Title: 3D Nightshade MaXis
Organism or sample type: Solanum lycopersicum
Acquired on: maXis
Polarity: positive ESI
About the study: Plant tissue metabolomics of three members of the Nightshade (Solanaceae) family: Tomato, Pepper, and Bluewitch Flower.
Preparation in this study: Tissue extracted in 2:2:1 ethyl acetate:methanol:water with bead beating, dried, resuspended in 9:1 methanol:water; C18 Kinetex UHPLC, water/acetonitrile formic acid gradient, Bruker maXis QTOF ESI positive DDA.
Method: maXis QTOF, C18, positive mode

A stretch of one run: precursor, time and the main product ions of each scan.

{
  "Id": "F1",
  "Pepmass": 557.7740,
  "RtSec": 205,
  "ms2": [[149.095, 9], [161.131, 8], [255.209, 6], [414.335, 5], [457.206, 66], [457.707, 28], [458.208, 8], [513.250, 7], [518.757, 9], [519.252, 12], [527.765, 100], [528.266, 64], [528.765, 21], [557.774, 26]]
}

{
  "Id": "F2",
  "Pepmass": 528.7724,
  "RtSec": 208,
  "ms2": [[145.048, 4], [161.131, 4], [163.058, 2], [255.209, 3], [358.170, 4], [416.351, 12], [417.354, 4], [457.206, 14], [457.707, 7], [462.749, 2], [519.766, 13], [520.265, 8], [520.765, 3], [528.774, 100]]
}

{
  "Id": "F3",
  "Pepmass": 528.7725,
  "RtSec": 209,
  "ms2": [[145.048, 3], [161.131, 4], [255.209, 3], [358.170, 4], [416.352, 12], [417.354, 3], [457.206, 17], [457.708, 7], [458.207, 2], [462.749, 2], [519.766, 14], [520.265, 10], [520.763, 4], [528.774, 100]]
}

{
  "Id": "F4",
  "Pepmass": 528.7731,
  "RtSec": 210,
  "ms2": [[145.048, 3], [161.130, 4], [255.208, 2], [358.169, 2], [416.351, 9], [417.354, 3], [457.205, 16], [457.706, 7], [458.207, 2], [462.749, 2], [519.765, 11], [520.264, 8], [520.763, 3], [528.774, 100]]
}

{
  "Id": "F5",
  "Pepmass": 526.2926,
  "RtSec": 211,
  "ms2": [[145.048, 31], [161.131, 28], [163.058, 15], [255.208, 24], [416.350, 82], [417.354, 22], [457.205, 100], [457.706, 38], [458.207, 12], [462.749, 16], [479.135, 12], [519.765, 94], [520.263, 48], [520.763, 22]]
}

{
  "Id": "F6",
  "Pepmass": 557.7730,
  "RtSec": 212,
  "ms2": [[149.094, 15], [161.131, 20], [416.351, 11], [457.204, 69], [457.707, 26], [458.206, 11], [470.729, 16], [518.756, 11], [519.255, 12], [527.762, 100], [528.263, 50], [528.763, 28], [536.752, 14], [557.771, 25]]
}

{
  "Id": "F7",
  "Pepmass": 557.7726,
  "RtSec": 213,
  "ms2": [[149.094, 20], [161.130, 15], [163.110, 12], [255.209, 17], [457.204, 76], [457.704, 34], [458.207, 11], [470.729, 17], [471.228, 13], [519.251, 15], [527.762, 100], [528.262, 71], [528.766, 27], [557.774, 15]]
}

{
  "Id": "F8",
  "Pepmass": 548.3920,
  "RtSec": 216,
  "ms2": [[104.105, 4], [145.048, 12], [161.130, 5], [163.060, 9], [184.071, 11], [255.209, 10], [273.214, 5], [405.258, 8], [414.336, 6], [416.350, 10], [474.356, 5], [530.375, 7], [531.380, 5], [548.392, 100]]
}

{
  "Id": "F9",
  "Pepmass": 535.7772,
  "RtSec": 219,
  "ms2": [[140.142, 3], [161.129, 4], [255.213, 4], [385.118, 3], [430.367, 6], [454.744, 3], [457.205, 5], [457.704, 5], [526.772, 11], [527.271, 9], [535.777, 100]]
}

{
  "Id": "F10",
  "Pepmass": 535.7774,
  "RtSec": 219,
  "ms2": [[109.028, 5], [129.096, 7], [329.085, 5], [391.193, 6], [412.359, 5], [432.352, 6], [457.208, 9], [457.708, 6], [469.756, 5], [526.772, 10], [527.272, 8], [535.778, 100]]
}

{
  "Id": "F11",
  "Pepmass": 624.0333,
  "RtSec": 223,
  "ms2": [[274.930, 1], [331.952, 2], [351.960, 1], [393.967, 4], [413.972, 1], [415.969, 2], [455.986, 3], [475.991, 3], [477.987, 4], [540.005, 11], [541.007, 2], [558.015, 4], [622.028, 100], [624.032, 3]]
}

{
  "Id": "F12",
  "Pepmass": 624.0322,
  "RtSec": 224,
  "ms2": [[125.990, 1], [331.953, 2], [351.958, 2], [393.968, 3], [413.975, 3], [415.970, 2], [455.986, 4], [475.993, 4], [477.988, 6], [540.003, 16], [541.010, 2], [558.014, 4], [622.029, 100], [624.032, 3]]
}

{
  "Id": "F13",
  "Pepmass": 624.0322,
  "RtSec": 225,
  "ms2": [[289.940, 2], [331.952, 3], [351.958, 2], [393.969, 4], [413.975, 4], [415.970, 3], [455.987, 5], [475.991, 4], [477.987, 7], [540.004, 15], [541.007, 2], [558.014, 5], [622.029, 100], [624.031, 2]]
}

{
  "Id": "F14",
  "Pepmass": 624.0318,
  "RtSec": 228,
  "ms2": [[331.953, 2], [351.958, 2], [393.969, 3], [413.978, 2], [415.971, 2], [455.984, 2], [457.979, 1], [475.991, 3], [477.988, 5], [540.004, 12], [541.005, 1], [558.014, 4], [622.028, 100], [624.029, 2]]
}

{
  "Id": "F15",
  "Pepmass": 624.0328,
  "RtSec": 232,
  "ms2": [[289.941, 2], [331.951, 3], [351.958, 1], [393.969, 4], [413.973, 4], [415.972, 1], [455.987, 2], [475.989, 4], [477.987, 5], [540.005, 11], [541.005, 3], [558.016, 4], [622.029, 100], [624.033, 2]]
}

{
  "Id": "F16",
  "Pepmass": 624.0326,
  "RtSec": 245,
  "ms2": [[289.940, 2], [331.954, 2], [351.958, 2], [393.969, 4], [413.974, 3], [415.972, 4], [455.985, 3], [457.983, 1], [475.992, 4], [477.988, 5], [540.006, 14], [558.015, 5], [622.029, 100], [624.035, 2]]
}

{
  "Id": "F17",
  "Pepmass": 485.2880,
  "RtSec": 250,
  "ms2": [[337.251, 51], [412.284, 100], [413.274, 29], [414.288, 30], [430.293, 62], [470.285, 55]]
}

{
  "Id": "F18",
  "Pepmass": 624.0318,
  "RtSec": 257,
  "ms2": [[309.953, 1], [331.952, 2], [393.968, 4], [395.962, 1], [413.974, 3], [415.969, 3], [455.988, 3], [475.991, 3], [477.988, 6], [540.005, 13], [541.003, 2], [558.015, 5], [622.029, 100], [624.032, 2]]
}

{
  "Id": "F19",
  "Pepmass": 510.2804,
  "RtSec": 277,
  "ms2": [[121.098, 7], [122.101, 6], [135.115, 8], [145.102, 9], [220.167, 16], [269.172, 20], [281.173, 14], [294.202, 6], [304.258, 6], [335.256, 100], [336.259, 26], [351.251, 11], [369.260, 9], [370.263, 6]]
}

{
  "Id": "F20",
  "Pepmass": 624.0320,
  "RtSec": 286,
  "ms2": [[289.944, 2], [331.952, 2], [353.957, 2], [393.967, 4], [413.974, 3], [415.971, 2], [455.985, 2], [475.990, 4], [477.988, 5], [540.005, 14], [541.007, 3], [558.013, 5], [622.029, 100], [624.032, 3]]
}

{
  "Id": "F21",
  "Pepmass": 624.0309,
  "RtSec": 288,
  "ms2": [[269.933, 2], [331.953, 3], [353.953, 2], [393.967, 4], [413.974, 3], [415.971, 2], [455.985, 4], [475.991, 3], [477.987, 6], [540.004, 14], [541.006, 2], [558.015, 4], [622.029, 100], [624.033, 3]]
}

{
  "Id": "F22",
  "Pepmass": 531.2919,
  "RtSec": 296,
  "ms2": [[309.175, 1], [351.245, 1], [364.232, 1], [367.245, 64], [368.247, 16], [369.248, 1], [528.773, 1], [529.274, 1], [531.291, 100]]
}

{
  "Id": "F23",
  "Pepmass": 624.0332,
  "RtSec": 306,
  "ms2": [[289.942, 2], [331.954, 2], [351.959, 2], [393.967, 4], [413.975, 2], [415.972, 2], [455.989, 3], [475.990, 5], [477.986, 7], [540.006, 13], [541.007, 2], [558.013, 5], [622.028, 100], [624.033, 3]]
}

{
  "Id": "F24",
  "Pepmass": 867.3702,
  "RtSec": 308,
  "ms2": [[119.087, 4], [437.191, 9], [438.195, 4], [453.166, 100], [454.170, 30], [455.165, 19]]
}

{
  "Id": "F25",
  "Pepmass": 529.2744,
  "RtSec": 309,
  "ms2": [[119.083, 3], [365.227, 50], [366.232, 9], [367.240, 3], [529.275, 100]]
}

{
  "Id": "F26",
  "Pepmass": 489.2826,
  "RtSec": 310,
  "ms2": [[95.083, 7], [135.115, 6], [147.042, 100], [148.046, 11], [149.133, 6], [151.110, 6], [165.052, 55], [215.176, 9], [233.189, 9], [251.197, 9], [307.228, 7], [325.234, 54], [326.239, 9], [471.247, 10]]
}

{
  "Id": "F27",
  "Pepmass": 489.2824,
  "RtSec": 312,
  "ms2": [[119.046, 13], [121.099, 7], [135.114, 9], [147.042, 100], [148.047, 12], [149.131, 6], [165.052, 39], [166.052, 8], [215.177, 9], [233.185, 8], [251.198, 6], [325.234, 39], [326.237, 8], [489.275, 6]]
}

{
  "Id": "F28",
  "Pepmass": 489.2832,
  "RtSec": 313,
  "ms2": [[95.085, 5], [119.047, 8], [121.100, 5], [133.098, 7], [135.115, 12], [147.042, 100], [148.046, 14], [149.047, 5], [165.052, 40], [233.186, 7], [251.199, 6], [252.206, 5], [325.236, 48], [326.240, 10]]
}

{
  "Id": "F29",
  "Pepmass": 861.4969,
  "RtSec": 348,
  "ms2": [[104.105, 8], [184.070, 100], [185.072, 9], [371.166, 5], [425.178, 6], [459.244, 11], [518.321, 9], [551.281, 11], [623.307, 5], [719.393, 24], [720.399, 5], [815.450, 8], [816.449, 7], [861.494, 6]]
}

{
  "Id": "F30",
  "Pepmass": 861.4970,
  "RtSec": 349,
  "ms2": [[104.107, 7], [184.071, 100], [185.071, 9], [301.083, 5], [535.281, 6], [551.277, 10], [607.309, 5], [719.393, 17], [720.398, 12], [775.426, 11], [815.457, 10], [843.473, 6], [844.486, 7], [861.492, 15]]
}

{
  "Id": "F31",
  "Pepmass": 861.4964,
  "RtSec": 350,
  "ms2": [[184.072, 100], [185.075, 10], [535.286, 9], [551.283, 12], [719.394, 21], [720.404, 8], [734.421, 7], [735.392, 10], [736.385, 7], [775.426, 12], [815.449, 15], [816.454, 7], [843.481, 8], [861.499, 17]]
}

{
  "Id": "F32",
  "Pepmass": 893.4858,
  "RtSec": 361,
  "ms2": [[184.071, 40], [301.088, 30], [385.180, 23], [425.177, 68], [497.198, 22], [609.287, 65], [610.291, 24], [625.316, 38], [626.318, 20], [649.318, 100], [650.322, 31], [689.348, 47], [717.378, 30], [735.393, 40]]
}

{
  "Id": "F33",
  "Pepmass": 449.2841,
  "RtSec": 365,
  "ms2": [[112.998, 14], [121.099, 5], [123.114, 4], [147.116, 4], [161.130, 6], [169.024, 15], [175.147, 4], [179.140, 6], [187.034, 5], [189.158, 5], [263.233, 8], [337.272, 100], [338.275, 19], [339.274, 5]]
}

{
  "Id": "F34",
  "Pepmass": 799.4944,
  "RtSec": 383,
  "ms2": [[207.097, 7], [311.215, 15], [347.220, 6], [455.238, 19], [456.235, 6], [457.250, 12], [511.262, 24], [512.274, 5], [635.446, 38], [636.447, 15], [799.495, 100]]
}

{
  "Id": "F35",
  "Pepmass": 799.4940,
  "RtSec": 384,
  "ms2": [[147.042, 9], [291.191, 12], [309.201, 9], [311.216, 11], [347.222, 10], [367.245, 8], [455.239, 20], [457.245, 7], [511.267, 10], [513.286, 8], [635.446, 51], [636.451, 21], [637.453, 7], [799.493, 100]]
}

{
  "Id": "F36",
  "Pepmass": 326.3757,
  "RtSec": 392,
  "ms2": [[186.218, 15], [326.377, 100]]
}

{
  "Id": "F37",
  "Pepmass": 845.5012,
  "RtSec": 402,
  "ms2": [[184.071, 100], [185.075, 10], [371.162, 4], [533.273, 4], [535.284, 14], [607.309, 4], [717.418, 4], [719.397, 12], [720.395, 5], [759.425, 11], [760.425, 5], [799.458, 14], [827.483, 5], [845.500, 5]]
}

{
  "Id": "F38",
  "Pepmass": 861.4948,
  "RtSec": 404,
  "ms2": [[184.071, 100], [185.040, 30], [243.081, 30], [301.088, 38], [315.101, 43], [371.167, 24], [385.180, 26], [429.169, 25], [505.243, 30], [551.283, 25], [593.291, 33], [665.350, 26], [705.380, 24], [815.450, 29]]
}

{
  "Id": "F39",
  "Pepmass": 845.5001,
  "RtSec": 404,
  "ms2": [[184.071, 100], [185.076, 9], [425.171, 7], [525.232, 8], [535.286, 11], [536.291, 7], [607.306, 7], [719.397, 22], [720.393, 12], [759.425, 33], [760.429, 10], [799.458, 19], [827.486, 7], [845.505, 10]]
}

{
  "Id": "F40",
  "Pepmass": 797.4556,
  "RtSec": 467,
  "ms2": [[134.979, 100], [184.072, 31], [233.017, 22], [305.036, 17], [445.257, 13], [485.285, 23], [509.287, 31], [561.349, 17], [563.371, 13], [579.364, 48], [580.364, 16], [597.376, 25], [621.281, 32], [709.369, 18]]
}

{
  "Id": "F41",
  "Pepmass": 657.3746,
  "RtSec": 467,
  "ms2": [[107.084, 15], [135.115, 17], [149.130, 18], [151.111, 13], [159.114, 10], [177.126, 12], [179.140, 17], [195.135, 13], [259.205, 13], [269.171, 12], [277.214, 44], [527.369, 14], [545.382, 100], [546.385, 27]]
}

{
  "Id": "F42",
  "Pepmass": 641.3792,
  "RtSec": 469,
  "ms2": [[109.099, 16], [135.114, 20], [145.099, 16], [149.131, 37], [159.115, 13], [173.129, 14], [261.218, 35], [269.173, 18], [317.245, 13], [511.371, 14], [527.370, 33], [528.370, 17], [529.386, 100], [530.390, 45]]
}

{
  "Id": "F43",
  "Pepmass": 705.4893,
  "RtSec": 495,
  "ms2": [[207.097, 16], [211.055, 19], [223.128, 30], [263.122, 19], [391.240, 16], [463.265, 48], [464.269, 19], [487.265, 100], [488.269, 35], [557.345, 23], [575.354, 43], [576.355, 17], [617.397, 60], [618.401, 16]]
}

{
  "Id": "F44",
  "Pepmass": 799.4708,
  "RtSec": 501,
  "ms2": [[134.980, 28], [171.066, 7], [184.071, 100], [185.076, 6], [233.016, 18], [247.031, 8], [247.132, 6], [317.112, 9], [361.272, 7], [389.137, 7], [445.151, 6], [445.252, 14], [469.254, 8], [711.395, 11]]
}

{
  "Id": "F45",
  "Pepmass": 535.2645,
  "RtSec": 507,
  "ms2": [[109.100, 11], [117.034, 3], [145.027, 24], [146.030, 3], [149.130, 8], [155.105, 8], [169.025, 5], [177.052, 100], [178.055, 18], [195.134, 4], [229.141, 6], [361.198, 3], [423.272, 29], [424.273, 10]]
}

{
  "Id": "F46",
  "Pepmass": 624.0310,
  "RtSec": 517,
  "ms2": [[331.953, 3], [351.956, 3], [393.968, 4], [413.975, 3], [415.970, 2], [455.986, 4], [457.981, 3], [475.992, 5], [477.987, 7], [540.005, 16], [541.003, 2], [558.016, 7], [622.028, 100], [624.031, 3]]
}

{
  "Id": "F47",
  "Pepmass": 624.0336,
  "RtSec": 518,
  "ms2": [[331.952, 2], [333.945, 1], [351.956, 1], [393.968, 4], [413.976, 3], [415.971, 2], [455.986, 3], [475.992, 4], [477.986, 5], [540.005, 12], [541.007, 2], [558.013, 5], [622.029, 100], [624.034, 2]]
}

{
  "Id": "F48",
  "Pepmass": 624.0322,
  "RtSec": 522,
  "ms2": [[289.942, 2], [331.952, 1], [351.960, 1], [393.969, 3], [413.977, 2], [415.971, 2], [455.986, 3], [475.992, 3], [477.988, 6], [540.006, 13], [541.005, 2], [558.015, 4], [622.029, 100], [624.035, 2]]
}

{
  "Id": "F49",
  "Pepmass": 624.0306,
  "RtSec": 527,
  "ms2": [[289.940, 2], [329.956, 2], [331.951, 3], [351.958, 2], [393.968, 5], [413.975, 3], [415.966, 1], [455.986, 4], [475.993, 4], [477.988, 9], [540.005, 12], [558.016, 6], [622.029, 100], [624.032, 3]]
}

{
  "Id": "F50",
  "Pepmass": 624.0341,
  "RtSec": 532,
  "ms2": [[289.941, 2], [331.951, 2], [393.966, 4], [413.973, 4], [415.973, 3], [455.986, 4], [457.980, 2], [475.991, 4], [477.987, 8], [540.003, 17], [541.007, 2], [558.018, 4], [622.028, 100], [624.037, 4]]
}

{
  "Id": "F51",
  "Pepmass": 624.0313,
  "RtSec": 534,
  "ms2": [[331.952, 3], [351.959, 3], [393.970, 4], [413.973, 3], [415.972, 2], [455.983, 4], [457.979, 2], [475.991, 5], [477.988, 8], [540.004, 13], [541.006, 3], [558.014, 6], [622.029, 100], [624.030, 3]]
}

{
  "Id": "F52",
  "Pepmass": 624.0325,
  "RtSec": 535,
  "ms2": [[289.943, 2], [331.952, 4], [393.971, 4], [413.979, 3], [415.971, 2], [455.988, 4], [457.983, 1], [475.994, 3], [477.988, 6], [540.005, 14], [541.008, 2], [558.016, 5], [622.029, 100], [624.032, 3]]
}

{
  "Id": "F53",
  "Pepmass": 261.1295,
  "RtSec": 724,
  "ms2": [[261.130, 100]]
}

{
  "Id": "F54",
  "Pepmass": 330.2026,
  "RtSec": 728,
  "ms2": [[107.059, 5], [124.085, 39], [125.068, 5], [125.090, 3], [148.085, 20], [150.064, 3], [165.112, 100], [166.096, 13], [189.113, 3], [190.096, 5], [207.122, 50], [208.125, 5], [230.139, 24], [231.122, 8]]
}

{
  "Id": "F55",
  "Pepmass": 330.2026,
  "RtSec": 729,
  "ms2": [[107.060, 5], [124.085, 39], [125.069, 6], [125.090, 6], [148.085, 13], [165.112, 100], [166.098, 12], [189.112, 6], [207.122, 31], [208.126, 7], [230.137, 26], [231.122, 7], [248.152, 5], [273.135, 5]]
}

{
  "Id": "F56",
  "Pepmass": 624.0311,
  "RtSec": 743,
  "ms2": [[331.951, 2], [351.958, 2], [393.969, 3], [413.976, 2], [415.971, 2], [455.987, 3], [457.982, 2], [475.991, 3], [477.990, 5], [540.005, 12], [541.008, 1], [558.015, 4], [622.029, 100], [624.032, 3]]
}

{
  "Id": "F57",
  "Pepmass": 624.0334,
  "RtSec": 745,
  "ms2": [[331.950, 2], [351.958, 2], [393.967, 4], [413.976, 3], [415.971, 2], [455.985, 3], [457.982, 2], [475.992, 4], [477.987, 5], [540.004, 14], [541.008, 2], [558.017, 5], [622.029, 100], [624.029, 3]]
}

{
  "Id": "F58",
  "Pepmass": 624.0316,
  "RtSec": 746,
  "ms2": [[287.942, 1], [331.952, 2], [351.955, 2], [393.967, 3], [413.974, 2], [415.969, 2], [455.984, 3], [475.992, 3], [477.987, 5], [540.004, 12], [541.005, 2], [558.012, 5], [622.029, 100], [624.032, 2]]
}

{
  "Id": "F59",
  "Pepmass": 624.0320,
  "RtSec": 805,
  "ms2": [[269.934, 1], [331.951, 2], [351.957, 1], [393.968, 3], [413.975, 2], [415.969, 2], [455.984, 3], [475.992, 3], [477.987, 5], [540.004, 14], [541.004, 2], [558.014, 5], [622.029, 100], [624.030, 2]]
}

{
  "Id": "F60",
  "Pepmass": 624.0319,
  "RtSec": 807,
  "ms2": [[331.951, 2], [351.958, 1], [393.969, 3], [413.976, 2], [415.971, 3], [455.986, 3], [457.979, 2], [475.990, 5], [477.987, 6], [540.004, 16], [541.008, 1], [558.014, 4], [622.029, 100], [624.033, 2]]
}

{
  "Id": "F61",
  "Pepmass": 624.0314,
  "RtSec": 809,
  "ms2": [[269.935, 2], [289.941, 1], [331.951, 2], [393.968, 4], [413.975, 2], [415.969, 2], [455.985, 3], [475.992, 4], [477.988, 5], [540.004, 18], [541.007, 2], [558.015, 6], [622.029, 100], [624.029, 2]]
}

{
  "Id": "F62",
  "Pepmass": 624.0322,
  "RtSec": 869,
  "ms2": [[289.941, 1], [331.951, 2], [351.957, 2], [393.969, 3], [413.975, 2], [415.972, 2], [455.987, 2], [457.981, 1], [475.991, 4], [477.987, 6], [540.005, 14], [558.015, 4], [622.029, 100], [624.033, 2]]
}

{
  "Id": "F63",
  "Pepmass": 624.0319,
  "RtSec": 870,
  "ms2": [[289.941, 2], [331.951, 3], [393.968, 4], [413.975, 2], [415.972, 2], [455.986, 4], [457.980, 2], [475.991, 4], [477.987, 6], [540.005, 14], [541.007, 2], [558.013, 5], [622.029, 100], [624.031, 3]]
}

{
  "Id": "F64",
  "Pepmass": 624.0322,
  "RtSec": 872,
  "ms2": [[331.950, 2], [351.956, 1], [393.971, 3], [413.977, 2], [415.972, 2], [455.985, 3], [457.979, 2], [475.991, 4], [477.987, 6], [540.004, 15], [541.004, 2], [558.014, 6], [622.029, 100], [624.034, 2]]
}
